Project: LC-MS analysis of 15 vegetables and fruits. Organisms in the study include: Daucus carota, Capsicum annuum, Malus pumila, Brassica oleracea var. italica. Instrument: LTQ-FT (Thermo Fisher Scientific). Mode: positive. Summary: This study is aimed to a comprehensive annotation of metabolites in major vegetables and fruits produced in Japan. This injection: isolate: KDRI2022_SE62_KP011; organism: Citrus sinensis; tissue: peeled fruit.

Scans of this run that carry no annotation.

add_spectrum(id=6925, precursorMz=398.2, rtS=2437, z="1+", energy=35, mz=[362.9,380.4,344.9,362.3,133.0,231.0,381.1,235.0,236.0,379.2], i=[1.000,0.154,0.146,0.123,0.071,0.061,0.051,0.022,0.020,0.018])

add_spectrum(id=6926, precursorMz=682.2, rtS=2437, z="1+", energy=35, mz=[272.1,664.2,520.3,254.2,646.3,663.2,618.8,628.3,253.6,498.2], i=[1.000,0.227,0.164,0.136,0.057,0.052,0.041,0.038,0.023,0.021])

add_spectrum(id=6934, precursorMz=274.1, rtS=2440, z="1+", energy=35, mz=[256.1,202.0,190.1], i=[1.000,0.636,0.012])

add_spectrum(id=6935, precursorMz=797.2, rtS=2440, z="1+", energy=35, mz=[347.0,332.2,761.2,389.2,779.2,743.2,635.2,725.1,617.1,599.1], i=[1.000,0.167,0.110,0.101,0.076,0.067,0.056,0.056,0.055,0.048])

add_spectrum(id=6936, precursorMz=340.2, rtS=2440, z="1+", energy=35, mz=[304.9,230.9,287.0,304.3,249.1,248.5,127.0,104.9,322.2,266.0], i=[1.000,0.358,0.200,0.137,0.102,0.058,0.035,0.030,0.028,0.022])

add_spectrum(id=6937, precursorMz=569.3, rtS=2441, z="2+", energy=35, mz=[878.5,765.5,260.1,619.3,961.5,560.5,618.5,373.2,879.5,519.4], i=[1.000,0.757,0.410,0.324,0.285,0.285,0.269,0.250,0.221,0.219])

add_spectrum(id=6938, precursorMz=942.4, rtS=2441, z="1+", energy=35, mz=[762.3,780.2,633.3,718.3,813.3,589.3,898.2,530.2,687.3,865.1], i=[1.000,0.296,0.142,0.115,0.018,0.018,0.014,0.013,0.013,0.011])

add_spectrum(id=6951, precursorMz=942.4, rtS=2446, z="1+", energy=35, mz=[762.2,780.3,633.3,718.3,589.1,687.4,651.2,700.4,489.3,643.4], i=[1.000,0.281,0.136,0.116,0.033,0.032,0.015,0.015,0.011,0.011])

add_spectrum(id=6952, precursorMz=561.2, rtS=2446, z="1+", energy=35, mz=[543.2,542.2,517.3,393.1,375.1,367.1,208.0,516.4,441.2,475.5], i=[1.000,0.959,0.482,0.378,0.376,0.252,0.223,0.221,0.217,0.214])

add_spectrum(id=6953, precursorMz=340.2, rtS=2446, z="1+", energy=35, mz=[304.9,230.9,287.0,248.9,104.9,126.9,266.0,322.0], i=[1.000,0.314,0.195,0.115,0.039,0.031,0.013,0.013])

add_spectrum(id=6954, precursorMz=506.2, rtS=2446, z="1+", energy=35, mz=[488.2,326.1,344.0], i=[1.000,0.025,0.011])

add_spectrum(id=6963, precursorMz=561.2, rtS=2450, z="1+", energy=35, mz=[542.3,207.0,543.2,208.0,367.2,517.4,366.2,354.3,516.3,499.3], i=[1.000,0.837,0.636,0.595,0.567,0.449,0.395,0.375,0.365,0.302])

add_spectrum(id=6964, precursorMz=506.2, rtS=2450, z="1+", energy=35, mz=[488.3,326.1,343.9], i=[1.000,0.023,0.022])

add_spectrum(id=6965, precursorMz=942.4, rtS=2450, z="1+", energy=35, mz=[762.3,780.3,718.3,633.3,687.4,589.3,898.2,700.4,643.4,651.3], i=[1.000,0.288,0.136,0.131,0.039,0.020,0.019,0.016,0.012,0.011])

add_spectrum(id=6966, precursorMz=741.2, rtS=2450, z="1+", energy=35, mz=[287.0,595.0,433.2,449.1,579.0,288.1,596.0,723.2,329.1,397.1], i=[1.000,0.516,0.363,0.135,0.093,0.087,0.059,0.045,0.039,0.037])

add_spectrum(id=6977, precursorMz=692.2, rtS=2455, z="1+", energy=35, mz=[542.2,440.2,572.2,560.3,674.3,524.2,464.2,494.2,398.4,410.2], i=[1.000,0.492,0.327,0.304,0.281,0.102,0.068,0.039,0.022,0.016])

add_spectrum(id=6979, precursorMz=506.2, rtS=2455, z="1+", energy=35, mz=[488.2,326.1,343.9,463.1], i=[1.000,0.030,0.020,0.012])

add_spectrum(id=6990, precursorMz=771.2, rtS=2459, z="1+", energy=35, mz=[317.1,625.0,463.1,479.2,609.0,607.1,427.1,753.2,302.1,303.2], i=[1.000,0.297,0.212,0.114,0.065,0.040,0.032,0.032,0.031,0.027])

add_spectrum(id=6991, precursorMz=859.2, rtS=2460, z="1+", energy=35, mz=[712.1,713.3,776.1,823.1,490.8,711.2,841.2,625.1,504.2,724.3], i=[1.000,0.917,0.721,0.607,0.606,0.489,0.448,0.441,0.410,0.407])

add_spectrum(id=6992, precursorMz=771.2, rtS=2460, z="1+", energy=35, mz=[317.2,625.1,318.1,626.1,463.2,479.2,464.2,753.4,754.3,608.6], i=[1.000,0.490,0.277,0.275,0.254,0.191,0.172,0.166,0.149,0.147])

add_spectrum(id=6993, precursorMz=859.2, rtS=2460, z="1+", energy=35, mz=[842.3,779.3,715.4,701.6,712.0,841.0,815.7,806.3,724.4,551.2], i=[1.000,0.881,0.441,0.439,0.387,0.381,0.359,0.340,0.312,0.311])

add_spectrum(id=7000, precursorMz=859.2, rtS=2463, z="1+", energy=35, mz=[840.9,738.8,839.9,713.2,806.2,514.9,447.0,659.0,473.3,728.5], i=[1.000,0.720,0.407,0.406,0.375,0.316,0.302,0.286,0.259,0.245])

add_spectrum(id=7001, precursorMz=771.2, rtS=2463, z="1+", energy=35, mz=[317.1,625.1,463.1,479.1,609.0,445.0,302.1,624.5,359.1,753.1], i=[1.000,0.286,0.234,0.155,0.084,0.039,0.038,0.029,0.029,0.029])

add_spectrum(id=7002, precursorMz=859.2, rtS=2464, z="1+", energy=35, mz=[841.3,842.4,697.2,680.4,758.4,646.1,720.9,539.0,489.2,739.6], i=[1.000,0.702,0.655,0.492,0.421,0.344,0.309,0.292,0.284,0.267])

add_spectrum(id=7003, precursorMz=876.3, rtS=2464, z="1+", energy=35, mz=[570.2,729.4,818.3,860.9,303.3,858.2,849.3,840.4,730.5,493.5], i=[1.000,0.363,0.338,0.241,0.228,0.211,0.167,0.160,0.158,0.146])

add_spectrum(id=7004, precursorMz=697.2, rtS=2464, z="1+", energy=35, mz=[679.0,661.1,575.1,643.1,431.2,449.1,473.1,491.1,413.1,557.0], i=[1.000,0.935,0.730,0.685,0.643,0.512,0.344,0.321,0.307,0.214])

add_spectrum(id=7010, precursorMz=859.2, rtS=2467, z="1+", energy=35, mz=[840.6,841.4,609.2,597.0,557.3,611.4,719.4,754.9,577.4,361.1], i=[1.000,0.369,0.342,0.286,0.254,0.254,0.241,0.226,0.220,0.215])

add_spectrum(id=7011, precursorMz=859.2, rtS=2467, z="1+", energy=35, mz=[841.0,823.1,575.1,473.1,557.1,805.2,661.1,491.1,842.2,721.0], i=[1.000,0.779,0.726,0.559,0.422,0.339,0.326,0.296,0.282,0.253])

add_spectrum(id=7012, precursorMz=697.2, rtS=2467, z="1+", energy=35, mz=[679.0,661.2,643.1,449.2,431.1,575.1,473.1,491.0,413.2,557.1], i=[1.000,0.876,0.714,0.635,0.611,0.599,0.423,0.356,0.295,0.206])

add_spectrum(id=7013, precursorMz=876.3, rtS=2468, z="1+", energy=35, mz=[570.2,729.2,809.7,858.1,697.1,713.9,662.2,665.3,303.1,654.2], i=[1.000,0.434,0.431,0.365,0.240,0.204,0.195,0.175,0.164,0.157])

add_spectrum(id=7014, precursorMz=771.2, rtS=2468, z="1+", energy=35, mz=[317.1,625.0,463.1,479.1,609.0,445.2,359.1,302.1,607.2,753.2], i=[1.000,0.406,0.370,0.176,0.118,0.050,0.048,0.043,0.041,0.037])

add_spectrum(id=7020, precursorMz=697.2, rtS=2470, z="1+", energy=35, mz=[679.0,661.1,643.1,575.0,449.1,431.2,473.2,491.1,413.2,599.2], i=[1.000,0.999,0.861,0.762,0.699,0.601,0.442,0.344,0.312,0.237])

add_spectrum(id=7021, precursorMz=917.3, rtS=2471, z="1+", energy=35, mz=[609.3,881.5,771.2,687.6,888.7,685.7,333.1,629.3,868.3,544.3], i=[1.000,0.818,0.637,0.509,0.448,0.446,0.369,0.357,0.307,0.297])

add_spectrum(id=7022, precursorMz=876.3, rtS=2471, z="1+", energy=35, mz=[820.1,570.3,761.9,858.3,695.4,761.2,446.6,857.2,679.2,654.6], i=[1.000,0.702,0.570,0.500,0.453,0.432,0.400,0.367,0.356,0.351])

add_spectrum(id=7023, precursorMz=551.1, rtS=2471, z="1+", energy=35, mz=[533.1,515.1,345.1,303.2,411.1,327.2,369.1,383.2,194.9,497.1], i=[1.000,0.264,0.261,0.176,0.115,0.088,0.082,0.042,0.041,0.013])

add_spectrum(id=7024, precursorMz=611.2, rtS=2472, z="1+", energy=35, mz=[592.2,575.1,593.1,449.1,465.2,447.2,303.2,557.2,574.1,431.0], i=[1.000,0.965,0.932,0.831,0.743,0.681,0.569,0.351,0.341,0.275])

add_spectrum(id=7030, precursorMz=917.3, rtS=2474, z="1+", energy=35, mz=[887.7,609.5,669.0,872.7,771.6,383.3,688.3,892.6,868.5,873.4], i=[1.000,0.339,0.323,0.271,0.251,0.218,0.201,0.123,0.114,0.100])

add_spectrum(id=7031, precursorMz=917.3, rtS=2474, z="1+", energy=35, mz=[602.3,900.5,670.5,566.3,620.6,584.4,609.6,772.3,876.1,548.5], i=[1.000,0.418,0.361,0.345,0.323,0.265,0.244,0.241,0.181,0.174])

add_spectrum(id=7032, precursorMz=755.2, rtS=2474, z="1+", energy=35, mz=[737.0,449.0,701.2,431.1,615.1,413.1,473.2,683.2,719.1,657.2], i=[1.000,0.631,0.519,0.497,0.431,0.360,0.331,0.329,0.282,0.244])

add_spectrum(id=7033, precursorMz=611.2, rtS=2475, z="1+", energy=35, mz=[593.2,575.2,449.1,465.1,447.2,592.2,557.3,448.3,303.2,413.3], i=[1.000,0.810,0.631,0.576,0.427,0.368,0.304,0.238,0.225,0.211])

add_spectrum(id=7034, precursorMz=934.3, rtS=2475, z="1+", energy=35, mz=[861.3,879.2,607.7,830.6,531.2,722.4,772.5,496.1,889.1,720.4], i=[1.000,0.754,0.504,0.425,0.340,0.330,0.288,0.265,0.234,0.100])

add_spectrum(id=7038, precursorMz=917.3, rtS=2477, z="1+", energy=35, mz=[856.7,893.0,881.6,609.6,899.5,522.6,685.4,484.3,703.2,333.3], i=[1.000,0.358,0.257,0.253,0.233,0.200,0.180,0.173,0.169,0.159])

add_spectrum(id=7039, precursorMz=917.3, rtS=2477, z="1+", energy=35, mz=[602.3,566.3,771.3,584.6,609.3,610.3,900.6,800.2,899.7,302.1], i=[1.000,0.474,0.422,0.304,0.283,0.255,0.200,0.181,0.181,0.170])

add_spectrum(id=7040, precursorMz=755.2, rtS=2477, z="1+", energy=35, mz=[737.1,431.2,449.1,701.1,615.1,683.2,413.2,719.1,473.0,491.0], i=[1.000,0.694,0.688,0.606,0.505,0.437,0.391,0.302,0.292,0.266])

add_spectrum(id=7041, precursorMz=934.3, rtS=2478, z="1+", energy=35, mz=[373.2,679.4,847.6,772.5,722.3,628.4,559.3,640.5,916.8,528.5], i=[1.000,0.442,0.383,0.310,0.266,0.212,0.189,0.169,0.160,0.141])

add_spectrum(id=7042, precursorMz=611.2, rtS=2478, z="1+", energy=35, mz=[593.1,575.0,449.0,447.2,592.1,539.2,465.1,303.2,369.2,557.1], i=[1.000,0.982,0.612,0.386,0.356,0.350,0.294,0.184,0.182,0.174])

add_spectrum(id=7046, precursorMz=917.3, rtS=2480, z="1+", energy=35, mz=[602.4,609.3,858.5,900.0,616.3,904.4,644.6,528.2,813.6,836.5], i=[1.000,0.870,0.641,0.628,0.545,0.479,0.451,0.359,0.339,0.329])

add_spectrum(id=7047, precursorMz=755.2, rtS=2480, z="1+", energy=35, mz=[737.1,701.2,449.1,431.1,615.1,683.2,413.0,719.1,473.1,491.0], i=[1.000,0.649,0.569,0.505,0.442,0.380,0.371,0.338,0.300,0.285])

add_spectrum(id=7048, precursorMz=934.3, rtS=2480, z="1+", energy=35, mz=[505.4,797.2,408.4,916.4,847.3,722.4,905.5], i=[1.000,0.960,0.854,0.812,0.749,0.609,0.539])

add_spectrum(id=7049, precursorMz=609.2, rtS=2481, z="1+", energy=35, mz=[591.0,573.1,345.1,555.2,303.1,471.1,411.2,194.9,369.2,447.1], i=[1.000,0.500,0.130,0.068,0.058,0.045,0.042,0.035,0.034,0.025])

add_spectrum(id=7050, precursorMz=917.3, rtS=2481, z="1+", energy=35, mz=[602.2,757.5,842.6,899.1,853.7,901.1,787.1,470.2,279.2,796.1], i=[1.000,0.311,0.261,0.241,0.236,0.187,0.185,0.170,0.169,0.166])

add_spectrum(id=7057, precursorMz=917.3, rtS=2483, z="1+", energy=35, mz=[900.6,603.5,750.8,602.4,439.3,795.2,663.0,883.1,757.7,854.3], i=[1.000,0.921,0.672,0.603,0.568,0.541,0.455,0.441,0.410,0.348])

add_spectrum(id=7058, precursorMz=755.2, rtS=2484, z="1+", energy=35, mz=[737.0,449.1,615.0,413.1,701.0,431.1,719.2,657.1,491.0,245.2], i=[1.000,0.521,0.481,0.464,0.441,0.398,0.290,0.255,0.220,0.136])

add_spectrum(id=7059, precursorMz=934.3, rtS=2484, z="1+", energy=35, mz=[900.6,923.2,903.5,848.9,872.6,573.2,534.5,864.3,916.6,627.2], i=[1.000,1.000,0.697,0.655,0.493,0.470,0.385,0.333,0.286,0.286])

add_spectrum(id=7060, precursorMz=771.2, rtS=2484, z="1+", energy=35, mz=[317.2,318.3,463.2,753.4,626.2,447.3,479.2,625.3,698.9,489.4], i=[1.000,0.290,0.288,0.265,0.245,0.186,0.170,0.158,0.148,0.133])

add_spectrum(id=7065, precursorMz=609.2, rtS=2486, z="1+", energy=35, mz=[591.2,573.2,345.2,590.3,303.1,411.2,555.1,572.6,429.2,369.3], i=[1.000,0.513,0.174,0.173,0.135,0.069,0.067,0.047,0.046,0.046])

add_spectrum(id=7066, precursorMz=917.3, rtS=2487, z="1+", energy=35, mz=[880.1,847.5,741.1,797.2,901.1,603.2,859.4,632.3,773.4,739.5], i=[1.000,0.841,0.645,0.638,0.440,0.439,0.421,0.404,0.388,0.369])

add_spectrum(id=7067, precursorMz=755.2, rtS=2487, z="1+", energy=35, mz=[737.1,449.1,431.0,413.2,615.1,683.2,738.1,701.1,719.0,473.1], i=[1.000,0.484,0.444,0.393,0.393,0.321,0.285,0.281,0.277,0.270])

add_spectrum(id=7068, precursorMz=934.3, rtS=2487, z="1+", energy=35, mz=[917.0,433.1,711.5,534.5,508.1,803.5,819.6,895.6,881.8,530.6], i=[1.000,0.529,0.486,0.451,0.449,0.288,0.277,0.248,0.235,0.232])

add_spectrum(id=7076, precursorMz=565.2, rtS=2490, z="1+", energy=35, mz=[433.2,434.1,415.1,313.1,416.3,367.1,445.1,314.2,397.2,337.2], i=[1.000,0.335,0.167,0.069,0.056,0.031,0.021,0.020,0.019,0.016])

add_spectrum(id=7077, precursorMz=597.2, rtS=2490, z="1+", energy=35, mz=[579.4,578.5,451.0,435.4,589.0,433.2,434.3,355.1,478.6,387.7], i=[1.000,0.904,0.868,0.570,0.459,0.420,0.399,0.366,0.347,0.312])

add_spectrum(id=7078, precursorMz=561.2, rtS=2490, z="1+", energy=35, mz=[517.3,413.3,414.4,543.4,542.5,393.0,375.3,395.2,516.2,431.3], i=[1.000,0.459,0.439,0.311,0.270,0.195,0.192,0.180,0.179,0.144])

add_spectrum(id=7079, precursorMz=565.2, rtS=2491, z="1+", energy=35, mz=[434.2,435.1,433.2,416.2,417.2,415.1,314.1,313.1,368.1,315.1], i=[1.000,0.666,0.315,0.170,0.114,0.061,0.056,0.041,0.035,0.026])

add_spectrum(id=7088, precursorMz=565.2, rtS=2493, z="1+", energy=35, mz=[433.1,434.1,415.2,313.1,416.2,367.1,397.1,314.2,445.1,271.0], i=[1.000,0.350,0.163,0.072,0.056,0.033,0.023,0.020,0.017,0.017])

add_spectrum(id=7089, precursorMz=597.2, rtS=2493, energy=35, mz=[435.3,433.2,497.2,483.1,579.3,535.3,515.1,588.0,330.3,285.1], i=[1.000,0.647,0.543,0.455,0.448,0.338,0.315,0.283,0.216,0.198])

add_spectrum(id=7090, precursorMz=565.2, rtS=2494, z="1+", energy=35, mz=[434.2,435.2,433.2,416.1,417.2,314.1,415.1,313.1,368.1,315.1], i=[1.000,0.675,0.337,0.167,0.110,0.065,0.059,0.047,0.036,0.033])

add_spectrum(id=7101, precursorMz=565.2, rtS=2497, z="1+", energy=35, mz=[433.1,434.1,415.2,313.1,416.2,397.2,367.2,445.2,314.2,271.1], i=[1.000,0.286,0.169,0.078,0.047,0.031,0.030,0.020,0.019,0.018])

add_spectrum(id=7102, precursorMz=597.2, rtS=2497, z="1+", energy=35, mz=[435.2,579.2,433.2,289.2,451.1,434.3,399.2,509.3,459.3,245.3], i=[1.000,0.725,0.648,0.579,0.510,0.256,0.220,0.123,0.118,0.116])

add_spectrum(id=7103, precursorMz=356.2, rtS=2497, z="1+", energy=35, mz=[338.2,339.1,321.0,217.2,267.1,235.2,310.2,249.0], i=[1.000,0.594,0.112,0.066,0.057,0.048,0.047,0.012])

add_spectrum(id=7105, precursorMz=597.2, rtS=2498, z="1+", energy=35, mz=[554.4,481.1,580.4,575.0,322.3,537.6,536.4,254.1,328.3,436.6], i=[1.000,0.656,0.579,0.508,0.433,0.376,0.373,0.344,0.245,0.224])

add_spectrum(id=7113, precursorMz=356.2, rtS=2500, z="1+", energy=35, mz=[338.2,339.1,321.1,217.2,267.2,310.3,235.2,249.2], i=[1.000,0.562,0.095,0.067,0.052,0.049,0.048,0.012])

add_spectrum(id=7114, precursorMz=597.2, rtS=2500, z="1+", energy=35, mz=[440.9,580.4,292.4,536.4,589.1,451.2,255.2,478.1,248.0,334.3], i=[1.000,0.924,0.846,0.637,0.598,0.520,0.506,0.449,0.365,0.334])

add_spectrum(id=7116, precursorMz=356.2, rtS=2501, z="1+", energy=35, mz=[339.2,340.1,322.1,311.2,218.2,268.1,236.2,321.4,235.2,267.1], i=[1.000,0.518,0.093,0.056,0.048,0.037,0.028,0.016,0.014,0.013])

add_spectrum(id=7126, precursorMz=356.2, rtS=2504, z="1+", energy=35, mz=[338.2,339.1,321.2,217.1,267.2,310.2,235.2], i=[1.000,0.547,0.099,0.061,0.042,0.039,0.031])

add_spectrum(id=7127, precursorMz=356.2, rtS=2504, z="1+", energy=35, mz=[339.2,340.1,322.1,218.2,268.2,311.3,236.1,293.2], i=[1.000,0.423,0.100,0.039,0.033,0.029,0.023,0.013])

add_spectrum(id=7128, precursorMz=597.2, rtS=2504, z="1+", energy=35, mz=[567.3,579.7,536.3,580.4,560.6,531.2,350.4,435.0,501.0,518.7], i=[1.000,0.649,0.552,0.531,0.394,0.369,0.365,0.319,0.259,0.211])

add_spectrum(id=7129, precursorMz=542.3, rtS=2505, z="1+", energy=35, mz=[524.2,395.2,413.2,377.2,378.2,467.2,217.2,396.1,449.3,506.2], i=[1.000,0.900,0.535,0.312,0.210,0.115,0.057,0.043,0.040,0.025])

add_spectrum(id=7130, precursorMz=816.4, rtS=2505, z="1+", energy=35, mz=[356.2,338.2,263.1,321.2,249.1,653.2,339.3,518.1,553.3,460.3], i=[1.000,0.279,0.083,0.068,0.026,0.025,0.020,0.019,0.019,0.014])

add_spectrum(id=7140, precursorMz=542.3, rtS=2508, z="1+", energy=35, mz=[524.2,395.2,413.2,377.2,378.2,467.3,217.2,449.3,396.2,506.2], i=[1.000,0.897,0.636,0.362,0.247,0.133,0.052,0.049,0.048,0.025])

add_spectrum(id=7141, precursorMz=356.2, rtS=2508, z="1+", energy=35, mz=[339.2,340.1,322.1,311.3,218.1,268.2,236.2,321.4,217.2,250.2], i=[1.000,0.522,0.096,0.044,0.032,0.031,0.025,0.017,0.016,0.013])

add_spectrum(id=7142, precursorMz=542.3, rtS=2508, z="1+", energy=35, mz=[524.2,395.2,413.2,377.3,525.2,378.2,396.2,414.2,467.3,379.3], i=[1.000,0.923,0.771,0.344,0.326,0.315,0.279,0.157,0.125,0.067])

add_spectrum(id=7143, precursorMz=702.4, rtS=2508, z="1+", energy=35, mz=[356.1,338.2,339.2,616.5,321.1,683.6,217.0,657.9,684.3,665.3], i=[1.000,0.283,0.065,0.062,0.061,0.042,0.041,0.040,0.033,0.032])

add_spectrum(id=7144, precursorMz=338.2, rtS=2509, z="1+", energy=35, mz=[321.0,217.1,249.2,292.2,275.2,234.2,161.0,251.1,159.0,193.1], i=[1.000,0.944,0.258,0.170,0.080,0.044,0.040,0.033,0.031,0.027])

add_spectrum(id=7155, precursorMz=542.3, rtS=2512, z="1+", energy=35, mz=[524.2,395.2,413.2,377.3,378.1,467.3,396.2,449.3,217.1,249.2], i=[1.000,0.968,0.604,0.415,0.232,0.128,0.067,0.061,0.050,0.028])

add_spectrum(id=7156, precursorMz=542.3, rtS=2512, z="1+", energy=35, mz=[524.2,395.2,413.2,525.3,378.2,396.2,377.3,414.2,467.3,379.3], i=[1.000,0.959,0.850,0.475,0.402,0.394,0.391,0.225,0.119,0.099])

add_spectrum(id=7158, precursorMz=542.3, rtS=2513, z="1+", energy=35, mz=[525.2,396.2,526.2,414.3,397.2,379.2,378.2,415.3,395.2,413.4], i=[1.000,0.825,0.674,0.673,0.499,0.379,0.319,0.281,0.261,0.238])

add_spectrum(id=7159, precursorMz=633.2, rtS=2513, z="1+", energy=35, mz=[615.2,614.2,597.2,589.2,393.0,471.4,427.2,375.0,573.1,547.5], i=[1.000,0.416,0.347,0.298,0.279,0.172,0.145,0.129,0.122,0.111])

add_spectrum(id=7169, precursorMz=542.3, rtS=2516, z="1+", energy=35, mz=[524.2,395.2,413.2,525.3,378.2,396.2,377.3,414.3,467.3,379.2], i=[1.000,0.921,0.920,0.485,0.427,0.416,0.367,0.271,0.134,0.112])

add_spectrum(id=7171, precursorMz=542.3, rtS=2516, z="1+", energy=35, mz=[526.3,397.2,415.2,379.2,396.3,525.2,414.3,380.2,378.3,395.2], i=[1.000,0.750,0.480,0.385,0.383,0.375,0.267,0.197,0.155,0.135])

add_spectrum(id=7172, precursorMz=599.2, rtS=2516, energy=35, mz=[563.1,581.1,461.1,527.1,479.1,545.1,485.2,515.0,431.1,419.1], i=[1.000,0.873,0.205,0.126,0.105,0.101,0.071,0.050,0.024,0.023])

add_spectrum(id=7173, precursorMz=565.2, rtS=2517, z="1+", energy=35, mz=[433.1,415.2,313.1,547.3,367.0,397.1,445.3,271.2,546.7,337.2], i=[1.000,0.188,0.068,0.051,0.035,0.029,0.021,0.019,0.017,0.016])

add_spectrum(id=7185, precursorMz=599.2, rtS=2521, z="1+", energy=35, mz=[563.1,581.1,461.1,545.1,527.1,479.2,485.2,515.0,419.2,431.2], i=[1.000,0.838,0.201,0.105,0.104,0.094,0.055,0.036,0.018,0.014])

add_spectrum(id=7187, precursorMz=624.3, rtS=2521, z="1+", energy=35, mz=[606.2,340.1,358.2,201.2,588.2,322.2,235.1,178.0], i=[1.000,0.370,0.291,0.088,0.061,0.050,0.015,0.011])

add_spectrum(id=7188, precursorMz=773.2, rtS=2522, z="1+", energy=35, mz=[575.2,754.2,489.2,755.2,473.1,557.1,356.3,491.0,610.7,592.9], i=[1.000,0.598,0.582,0.554,0.449,0.375,0.326,0.303,0.281,0.265])

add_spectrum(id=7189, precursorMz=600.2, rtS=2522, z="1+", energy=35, mz=[564.3,582.1,513.2,485.3,517.5,581.2,462.2,590.8,563.2,379.4], i=[1.000,0.792,0.356,0.298,0.234,0.171,0.148,0.123,0.113,0.105])

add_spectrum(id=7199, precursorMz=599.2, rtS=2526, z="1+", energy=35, mz=[563.1,581.2,461.1,527.1,545.2,479.1,485.2,515.0,431.1,437.1], i=[1.000,0.886,0.209,0.133,0.100,0.091,0.049,0.041,0.017,0.014])

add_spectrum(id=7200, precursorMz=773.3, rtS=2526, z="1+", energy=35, mz=[489.3,755.2,593.0,473.1,575.0,754.2,557.0,507.1,737.1,610.7], i=[1.000,0.938,0.906,0.868,0.837,0.799,0.780,0.708,0.497,0.496])

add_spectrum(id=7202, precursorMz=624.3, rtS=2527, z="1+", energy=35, mz=[606.2,340.1,358.2,201.1,588.3,322.1,235.0,570.3,178.0], i=[1.000,0.344,0.264,0.073,0.066,0.048,0.013,0.013,0.012])

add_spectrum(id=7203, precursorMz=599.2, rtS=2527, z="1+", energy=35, mz=[564.3,582.2,513.2,581.5,546.1,462.1,528.1,563.6,485.2,350.2], i=[1.000,0.971,0.208,0.179,0.173,0.164,0.154,0.141,0.137,0.105])

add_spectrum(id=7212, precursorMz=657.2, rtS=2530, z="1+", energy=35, mz=[375.1,638.9,392.9,495.0,512.9,613.4,621.1,477.1,265.1,247.0], i=[1.000,0.676,0.589,0.521,0.325,0.284,0.252,0.200,0.125,0.116])
